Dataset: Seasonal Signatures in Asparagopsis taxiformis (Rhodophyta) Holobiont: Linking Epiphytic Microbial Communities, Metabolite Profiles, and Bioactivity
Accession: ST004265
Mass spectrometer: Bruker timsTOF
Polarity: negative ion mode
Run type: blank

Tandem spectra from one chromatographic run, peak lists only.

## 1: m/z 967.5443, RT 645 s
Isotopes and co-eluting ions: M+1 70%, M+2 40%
967.543 1000
965.571 50

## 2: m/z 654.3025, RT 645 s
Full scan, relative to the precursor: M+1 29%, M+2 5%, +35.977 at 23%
312.291 1000
112.986 636
139.021 501
313.293 197
162.982 158
484.303 108
118.994 66
189.019 43
218.985 38
434.304 36

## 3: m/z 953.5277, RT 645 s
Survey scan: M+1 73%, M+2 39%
953.528 1000
846.588 80

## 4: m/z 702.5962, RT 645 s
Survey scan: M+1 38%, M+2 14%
641.572 1000
642.574 757
643.577 247
312.292 78
644.584 64
313.298 36

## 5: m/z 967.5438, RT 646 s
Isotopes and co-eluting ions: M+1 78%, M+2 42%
967.543 1000
126.906 35

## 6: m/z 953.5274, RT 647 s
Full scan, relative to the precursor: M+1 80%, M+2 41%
953.530 1000
126.904 93

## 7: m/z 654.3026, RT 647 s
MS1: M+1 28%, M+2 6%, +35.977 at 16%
162.982 1000
312.290 725
118.993 386
112.986 325
313.292 160
139.021 142
484.306 63
534.298 54
171.008 36
189.013 35

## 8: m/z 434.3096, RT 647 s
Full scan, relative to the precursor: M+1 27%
312.287 1000
365.158 352

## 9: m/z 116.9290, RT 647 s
116.928 1000
100.926 601

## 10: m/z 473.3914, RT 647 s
473.385 1000
219.089 125
457.350 75
387.278 74
458.355 49
220.090 37

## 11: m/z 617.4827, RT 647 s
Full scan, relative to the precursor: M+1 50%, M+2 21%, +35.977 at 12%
601.454 1000
531.372 964
363.185 779
602.452 438
532.376 292
617.479 260
364.189 208
533.379 123
311.300 67
220.148 63

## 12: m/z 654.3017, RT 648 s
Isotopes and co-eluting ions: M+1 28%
162.983 1000
312.292 568
118.993 386
112.985 103
313.290 82
313.294 80
139.022 70
484.292 29

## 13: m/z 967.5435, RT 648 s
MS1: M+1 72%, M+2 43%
967.543 1000
126.906 49
325.305 25

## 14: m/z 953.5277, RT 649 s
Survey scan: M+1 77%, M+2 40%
953.526 1000
141.018 56

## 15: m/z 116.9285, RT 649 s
116.928 1000
100.925 468

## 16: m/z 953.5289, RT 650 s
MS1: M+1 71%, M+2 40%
953.525 1000
570.217 37

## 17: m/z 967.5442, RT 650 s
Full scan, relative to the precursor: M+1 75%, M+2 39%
967.542 1000
126.905 21
862.529 19

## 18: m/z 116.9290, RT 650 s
116.928 1000
100.925 771

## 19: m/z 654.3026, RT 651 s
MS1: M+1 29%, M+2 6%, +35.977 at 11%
162.983 1000
312.292 808
118.992 681
313.295 184
112.987 109
139.023 61
189.016 54
484.303 51
284.260 45
146.034 36

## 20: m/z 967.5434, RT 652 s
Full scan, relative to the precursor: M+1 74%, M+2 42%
967.544 1000

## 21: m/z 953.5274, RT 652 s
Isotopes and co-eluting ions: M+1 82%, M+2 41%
953.526 1000
181.081 64

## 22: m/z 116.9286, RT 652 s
116.929 1000
100.926 273

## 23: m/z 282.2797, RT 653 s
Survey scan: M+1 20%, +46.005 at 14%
281.250 1000

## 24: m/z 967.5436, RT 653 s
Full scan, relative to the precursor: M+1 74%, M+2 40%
967.546 1000
967.486 18

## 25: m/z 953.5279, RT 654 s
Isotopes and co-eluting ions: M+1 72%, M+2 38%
953.528 1000
307.199 33

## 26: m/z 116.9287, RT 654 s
116.928 1000
100.926 334

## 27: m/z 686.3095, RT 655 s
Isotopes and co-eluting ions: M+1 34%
641.574 1000
642.575 428
330.290 105

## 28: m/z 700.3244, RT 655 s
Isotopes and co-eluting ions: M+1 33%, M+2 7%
641.575 1000
642.574 262
312.294 183
476.282 73
313.297 57
516.286 38
641.532 30
264.991 27
641.473 24

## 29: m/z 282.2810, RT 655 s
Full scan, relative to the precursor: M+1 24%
282.252 1000
282.280 644

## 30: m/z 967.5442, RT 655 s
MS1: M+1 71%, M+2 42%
967.541 1000
126.905 42
655.374 17

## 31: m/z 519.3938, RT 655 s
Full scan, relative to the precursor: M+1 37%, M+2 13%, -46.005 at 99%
473.385 1000
474.389 279
475.383 97
465.248 49

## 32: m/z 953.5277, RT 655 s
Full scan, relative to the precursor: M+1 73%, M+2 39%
953.527 1000
552.071 42
281.250 25

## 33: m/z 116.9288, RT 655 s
116.929 1000
100.926 538

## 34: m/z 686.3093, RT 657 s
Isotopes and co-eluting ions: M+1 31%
641.570 1000
642.585 261
371.261 129
476.275 120
535.357 114
312.261 111

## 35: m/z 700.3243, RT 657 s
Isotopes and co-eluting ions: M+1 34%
641.574 1000
312.292 311
642.580 274
476.275 97
313.295 86
496.283 53
456.264 34
216.989 30
517.285 27
642.458 27

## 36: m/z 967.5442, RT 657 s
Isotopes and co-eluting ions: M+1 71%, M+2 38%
967.544 1000
100.003 15

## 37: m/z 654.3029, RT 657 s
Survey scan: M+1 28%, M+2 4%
312.292 1000
484.306 445
189.018 308
313.294 245
145.028 110
162.983 108
485.307 91
115.018 86
171.007 72
486.310 31

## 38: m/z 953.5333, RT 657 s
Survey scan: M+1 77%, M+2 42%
953.526 1000

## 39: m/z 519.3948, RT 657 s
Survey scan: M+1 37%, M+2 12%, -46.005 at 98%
473.384 1000
474.386 351
475.385 268

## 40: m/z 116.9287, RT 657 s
116.928 1000
100.926 558

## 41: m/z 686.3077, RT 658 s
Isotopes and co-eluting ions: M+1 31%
641.575 1000
312.294 417
642.579 165
132.942 147
391.013 123
313.296 100

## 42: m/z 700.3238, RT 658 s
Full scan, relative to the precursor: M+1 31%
641.573 1000
312.290 401
642.576 370
476.277 100
313.293 93
516.285 80
496.284 79
305.001 50
643.569 49
456.269 35

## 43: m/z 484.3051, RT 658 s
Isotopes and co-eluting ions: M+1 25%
312.286 1000

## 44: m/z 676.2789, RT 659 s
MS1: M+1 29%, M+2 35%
611.325 1000
617.480 930
126.904 790

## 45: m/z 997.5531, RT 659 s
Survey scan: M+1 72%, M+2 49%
997.555 1000
126.906 97

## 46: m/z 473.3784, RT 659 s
473.385 1000
219.089 104
387.278 91
457.355 57
388.276 38
458.347 32
283.738 30

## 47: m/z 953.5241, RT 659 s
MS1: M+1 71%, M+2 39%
953.527 1000

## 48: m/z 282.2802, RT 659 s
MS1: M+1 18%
281.250 1000
282.536 440

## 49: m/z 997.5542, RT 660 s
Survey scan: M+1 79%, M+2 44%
997.554 1000

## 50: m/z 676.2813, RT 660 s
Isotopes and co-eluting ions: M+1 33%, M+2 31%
126.906 1000
617.482 814
284.258 614
652.871 529

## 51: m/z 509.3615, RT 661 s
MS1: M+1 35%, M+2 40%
433.261 1000
363.184 467
434.263 467
364.186 352

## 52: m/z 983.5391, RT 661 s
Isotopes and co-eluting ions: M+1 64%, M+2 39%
983.538 1000
126.906 136

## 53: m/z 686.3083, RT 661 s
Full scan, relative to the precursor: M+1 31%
641.572 1000
642.574 478
312.291 279

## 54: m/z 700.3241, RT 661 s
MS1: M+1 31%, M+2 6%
641.572 1000
312.290 571
642.574 340
313.295 167
476.275 141
496.281 116
516.291 76
540.271 50
643.589 39
457.277 37

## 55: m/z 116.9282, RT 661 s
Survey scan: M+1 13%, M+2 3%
116.929 1000
100.926 293

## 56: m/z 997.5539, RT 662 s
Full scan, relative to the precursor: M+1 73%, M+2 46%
997.554 1000
126.905 44

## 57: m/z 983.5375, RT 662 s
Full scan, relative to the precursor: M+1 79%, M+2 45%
983.539 1000

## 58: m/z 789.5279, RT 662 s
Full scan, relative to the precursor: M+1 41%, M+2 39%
255.233 1000
789.529 843
787.679 693
253.212 556
227.201 536
281.249 255

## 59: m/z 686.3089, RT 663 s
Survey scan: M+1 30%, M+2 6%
641.576 1000
642.581 521
313.299 241
312.292 227
496.285 209
642.560 167
516.286 152
534.359 152

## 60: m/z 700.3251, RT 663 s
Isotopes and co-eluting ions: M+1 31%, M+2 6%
641.573 1000
312.292 278
642.574 184
313.298 58
496.282 49
476.275 42
516.289 40
284.997 30
456.271 30
305.003 27
